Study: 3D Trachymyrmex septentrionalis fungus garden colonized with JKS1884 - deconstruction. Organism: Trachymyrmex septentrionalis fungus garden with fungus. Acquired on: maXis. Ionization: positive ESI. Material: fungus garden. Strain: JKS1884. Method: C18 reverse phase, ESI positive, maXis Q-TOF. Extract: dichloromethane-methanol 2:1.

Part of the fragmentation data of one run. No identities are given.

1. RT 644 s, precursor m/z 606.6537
177.170=1 / 231.135=1 / 267.265=3 / 282.317=2 / 296.323=1 / 298.306=1 / 298.337=1 / 323.329=6 /
324.349=1 / 336.366=1 / 340.384=2 / 352.350=1 / 352.390=2 / 354.369=2 / 370.365=1 / 371.371=1 /
545.294=1 / 563.425=1 / 588.640=1 / 590.657=3 / 603.430=1 / 604.371=1 / 604.616=3 / 604.664=2 /
606.652=100

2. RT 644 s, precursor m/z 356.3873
156.182=3 / 212.239=4 / 226.235=3 / 226.258=9 / 244.264=12 / 252.048=3 / 268.315=3 / 338.377=4 /
354.406=100

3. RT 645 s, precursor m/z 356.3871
160.172=5 / 226.246=7 / 226.262=7 / 228.263=5 / 244.261=14 / 245.271=8 / 254.289=7 / 255.287=5 /
269.303=5 / 299.188=5 / 338.372=9 / 354.410=100

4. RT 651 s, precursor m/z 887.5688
109.097=7 / 195.096=7 / 240.061=7 / 278.234=6 / 317.208=22 / 335.220=15 / 377.256=10 / 391.275=6 /
447.346=9 / 449.268=13 / 461.362=21 / 487.263=7 / 515.230=7 / 533.392=7 / 551.499=18 / 573.493=12 /
629.474=9 / 645.487=6 / 645.524=9 / 717.576=6 / 797.620=58 / 798.637=25 / 799.622=14 / 811.640=7 /
867.713=13 / 869.685=9 / 885.717=35 / 887.563=100

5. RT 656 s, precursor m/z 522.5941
111.117=1 / 138.129=1 / 184.212=1 / 234.069=1 / 239.233=4 / 256.297=2 / 267.264=4 / 268.298=4 /
270.314=7 / 271.313=1 / 282.318=2 / 283.314=2 / 284.049=1 / 284.327=2 / 284.712=1 / 284.812=1 /
296.336=3 / 310.353=1 / 323.337=1 / 328.356=1 / 336.355=1 / 338.371=1 / 354.373=2 / 356.385=2 /
422.421=1 / 506.566=1 / 520.581=5 / 522.594=100

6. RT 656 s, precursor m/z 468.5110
156.179=4 / 240.265=3 / 254.280=9 / 267.266=10 / 272.293=100 / 273.299=11 / 278.288=8 / 280.297=4 /
282.307=4 / 283.313=5 / 296.293=54 / 297.296=6 / 298.313=5 / 299.312=4 / 300.326=32 / 301.321=6 /
312.331=3 / 314.307=55 / 315.308=6 / 338.389=6 / 339.374=7 / 340.393=16 / 341.402=6 / 352.340=4 /
356.386=16 / 380.389=3 / 383.402=4 / 466.540=21

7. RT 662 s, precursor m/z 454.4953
100.112=7 / 125.101=5 / 184.209=6 / 187.106=5 / 198.215=6 / 200.239=9 / 201.241=7 / 207.100=7 /
216.234=17 / 255.232=5 / 268.296=5 / 282.278=5 / 282.315=39 / 283.313=9 / 284.329=89 / 285.332=15 /
298.280=5 / 299.318=7 / 300.328=87 / 301.324=18 / 328.347=5 / 329.359=7 / 329.387=5 / 338.380=7 /
339.380=5 / 353.389=6 / 369.968=5 / 452.518=100

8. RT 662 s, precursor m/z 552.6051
98.033=2 / 100.116=2 / 225.042=2 / 254.281=3 / 267.266=31 / 268.269=5 / 272.291=3 / 282.311=2 /
283.314=4 / 284.294=2 / 284.330=7 / 286.333=3 / 295.310=3 / 296.329=37 / 297.339=7 / 298.309=6 /
300.327=4 / 301.208=2 / 301.322=7 / 338.374=10 / 340.396=4 / 356.390=33 / 357.389=10 / 534.597=4 /
535.597=3 / 550.512=4 / 550.615=100 / 552.603=88

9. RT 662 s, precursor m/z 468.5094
111.122=5 / 214.219=5 / 253.247=6 / 256.271=7 / 267.266=23 / 268.279=6 / 272.294=100 / 273.297=33 /
280.299=15 / 282.318=11 / 283.314=5 / 294.134=5 / 296.292=45 / 296.332=8 / 297.296=12 / 298.313=65 /
299.316=12 / 300.321=33 / 311.153=6 / 314.303=38 / 315.314=12 / 316.321=10 / 338.379=10 / 340.394=22 /
356.392=25 / 397.182=6 / 466.530=57 / 468.508=10

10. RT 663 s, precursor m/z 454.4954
100.075=5 / 198.219=4 / 207.112=6 / 211.097=4 / 212.236=5 / 216.230=5 / 237.110=5 / 259.268=4 /
272.290=4 / 282.316=22 / 283.265=4 / 283.323=12 / 284.332=50 / 285.330=17 / 288.834=4 / 298.311=9 /
300.323=37 / 301.230=4 / 301.327=18 / 302.329=5 / 327.326=4 / 354.369=4 / 356.385=11 / 357.386=4 /
438.474=6 / 452.520=100 / 454.493=8

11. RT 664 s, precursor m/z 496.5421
162.990=2 / 195.020=2 / 211.207=2 / 212.235=2 / 217.033=2 / 239.235=2 / 242.288=4 / 265.127=2 /
268.296=3 / 269.058=2 / 273.290=2 / 282.137=2 / 282.313=8 / 283.305=2 / 284.338=2 / 291.818=2 /
296.331=3 / 300.324=100 / 301.329=19 / 302.338=2 / 328.351=3 / 340.351=2 / 369.380=2 / 370.401=2 /
478.524=2 / 493.576=2 / 494.521=5 / 494.567=40

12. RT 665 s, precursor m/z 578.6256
97.094=3 / 98.105=2 / 121.096=2 / 201.170=2 / 239.239=3 / 267.269=5 / 268.296=3 / 270.288=2 /
270.316=9 / 284.330=6 / 295.289=4 / 296.304=5 / 296.332=5 / 298.344=2 / 312.357=3 / 313.368=2 /
323.341=3 / 324.351=3 / 326.382=4 / 327.382=3 / 338.375=6 / 340.384=2 / 364.170=2 / 394.464=3 /
544.298=2 / 575.401=5 / 576.637=18 / 578.629=100

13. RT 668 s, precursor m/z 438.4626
172.205=9 / 180.849=8 / 235.144=10 / 267.295=8 / 284.289=31 / 284.329=12 / 285.301=12 / 285.331=14 /
309.167=9 / 336.345=12 / 338.377=32 / 339.401=11 / 352.395=8 / 356.390=11 / 384.425=10 / 396.419=13 /
436.492=13 / 438.466=100

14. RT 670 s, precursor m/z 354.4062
98.967=4 / 194.203=5 / 282.312=4 / 285.138=4 / 300.331=17 / 310.344=4 / 352.395=4 / 354.408=100

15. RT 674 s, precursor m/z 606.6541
183.169=1 / 198.184=1 / 267.271=6 / 268.280=1 / 282.329=1 / 284.316=1 / 284.338=2 / 296.326=4 /
297.325=1 / 298.321=2 / 323.330=3 / 326.376=1 / 327.382=1 / 338.363=2 / 340.275=1 / 340.397=2 /
352.385=1 / 353.401=1 / 354.377=2 / 356.396=1 / 370.404=1 / 534.568=1 / 590.660=2 / 591.657=1 /
604.565=1 / 604.639=2 / 604.671=2 / 606.655=100

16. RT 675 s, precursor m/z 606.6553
195.105=1 / 267.269=5 / 270.315=1 / 282.291=1 / 282.317=2 / 284.304=1 / 284.333=1 / 296.332=2 /
298.305=2 / 301.320=1 / 310.343=1 / 312.361=1 / 323.329=6 / 325.370=1 / 326.342=2 / 326.377=2 /
340.352=1 / 352.361=2 / 352.389=1 / 354.376=2 / 464.930=1 / 491.529=1 / 588.613=1 / 590.659=2 /
591.674=2 / 604.625=1 / 604.676=3 / 606.656=100

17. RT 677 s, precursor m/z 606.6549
190.096=1 / 266.285=1 / 267.268=5 / 282.314=2 / 283.311=1 / 284.332=2 / 296.327=3 / 299.375=1 /
323.334=3 / 326.368=1 / 334.348=1 / 338.372=1 / 340.385=2 / 352.364=1 / 352.394=1 / 353.400=2 /
486.687=1 / 528.052=1 / 531.461=1 / 548.619=1 / 590.658=2 / 591.634=1 / 604.585=1 / 604.633=2 /
604.671=2 / 606.655=100

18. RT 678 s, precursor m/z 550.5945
97.105=4 / 123.115=3 / 212.195=2 / 224.203=2 / 256.299=3 / 266.283=2 / 267.266=24 / 268.271=7 /
272.298=4 / 282.312=5 / 284.336=8 / 296.330=25 / 297.325=3 / 298.315=4 / 298.349=5 / 300.329=5 /
310.351=3 / 324.367=3 / 338.369=4 / 339.375=3 / 340.406=3 / 356.388=37 / 357.393=3 / 534.598=6 /
547.510=2 / 548.566=5 / 548.616=7 / 550.598=100

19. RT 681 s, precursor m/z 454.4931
101.079=4 / 134.965=6 / 185.995=4 / 254.281=15 / 281.269=4 / 282.312=7 / 283.313=8 / 284.325=19 /
300.325=22 / 301.329=7 / 310.337=4 / 311.353=4 / 338.385=6 / 339.377=5 / 340.400=12 / 366.426=4 /
408.420=4 / 452.477=12 / 452.518=100

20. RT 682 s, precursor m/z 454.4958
109.101=4 / 184.202=4 / 200.237=7 / 238.119=5 / 254.279=8 / 280.306=4 / 281.310=7 / 282.314=8 /
283.265=4 / 283.326=7 / 284.338=19 / 294.317=5 / 300.326=15 / 301.335=10 / 313.368=4 / 338.377=13 /
339.387=4 / 340.391=5 / 352.391=6 / 353.385=4 / 452.518=100

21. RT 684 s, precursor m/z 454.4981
170.189=5 / 173.086=6 / 200.236=7 / 207.093=5 / 254.286=28 / 258.281=7 / 268.304=4 / 282.279=4 /
282.313=9 / 284.330=21 / 300.324=12 / 301.333=4 / 310.357=8 / 312.326=5 / 339.387=9 / 340.392=5 /
398.393=4 / 452.520=100

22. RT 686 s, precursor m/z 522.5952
167.161=1 / 239.237=5 / 268.268=2 / 268.302=4 / 270.309=2 / 271.308=2 / 285.342=1 / 296.338=2 /
298.313=1 / 303.202=1 / 310.343=1 / 325.194=1 / 356.391=2 / 370.404=1 / 371.271=1 / 463.261=1 /
519.855=1 / 520.572=5 / 522.593=100

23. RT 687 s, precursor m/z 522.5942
111.120=1 / 199.107=1 / 239.235=2 / 256.297=3 / 267.268=4 / 268.304=3 / 270.310=5 / 271.321=2 /
284.332=4 / 296.328=5 / 297.339=2 / 299.304=1 / 310.346=1 / 323.321=1 / 356.385=1 / 380.813=1 /
381.287=1 / 440.862=1 / 520.580=3 / 522.594=100

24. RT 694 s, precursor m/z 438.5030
111.120=6 / 131.002=5 / 162.159=5 / 184.073=7 / 211.066=7 / 277.185=5 / 280.298=5 / 282.318=7 /
283.265=6 / 384.401=5 / 436.465=8 / 438.503=100

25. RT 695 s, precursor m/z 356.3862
271.015=8 / 300.295=5 / 313.202=6 / 354.409=100 / 356.388=19

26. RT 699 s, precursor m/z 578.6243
95.087=4 / 97.103=4 / 101.071=5 / 239.240=4 / 256.305=3 / 267.273=6 / 268.301=3 / 270.314=6 /
284.328=6 / 295.310=3 / 296.296=3 / 296.325=8 / 298.345=3 / 307.150=4 / 323.331=4 / 325.361=3 /
326.375=4 / 342.343=3 / 352.383=4 / 352.409=3 / 354.156=3 / 384.357=3 / 562.663=3 / 575.635=5 /
576.639=14 / 578.628=100

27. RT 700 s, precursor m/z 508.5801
256.299=2 / 284.330=2 / 285.329=1 / 338.378=1 / 356.388=10 / 357.389=2 / 506.566=1 / 508.580=100

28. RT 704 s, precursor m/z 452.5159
123.123=3 / 131.082=3 / 145.067=3 / 254.282=6 / 282.315=3 / 284.335=10 / 300.332=9 / 301.331=4 /
324.366=3 / 328.357=27 / 329.298=3 / 329.361=11 / 338.371=7 / 338.404=3 / 340.362=3 / 366.402=3 /
367.422=3 / 384.422=6 / 450.493=5 / 452.516=100

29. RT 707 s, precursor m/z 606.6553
166.163=1 / 226.216=1 / 227.059=1 / 267.268=3 / 270.317=2 / 282.309=4 / 284.325=3 / 285.335=1 /
296.330=4 / 298.345=1 / 300.317=3 / 323.327=5 / 324.340=1 / 326.368=1 / 328.358=1 / 338.342=1 /
340.396=5 / 352.395=2 / 353.380=2 / 356.388=3 / 364.211=2 / 374.247=1 / 413.302=1 / 588.612=2 /
590.645=2 / 604.636=2 / 604.677=4 / 606.655=100

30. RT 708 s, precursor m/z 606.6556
111.119=2 / 267.268=4 / 268.248=1 / 268.272=1 / 270.318=2 / 282.296=1 / 282.316=1 / 284.332=2 /
286.347=1 / 296.335=3 / 298.303=2 / 322.348=1 / 323.338=6 / 326.373=1 / 328.352=1 / 340.389=3 /
352.394=4 / 354.368=4 / 355.374=2 / 356.382=1 / 370.387=1 / 590.554=1 / 590.614=1 / 591.668=1 /
604.464=1 / 604.645=2 / 606.655=100
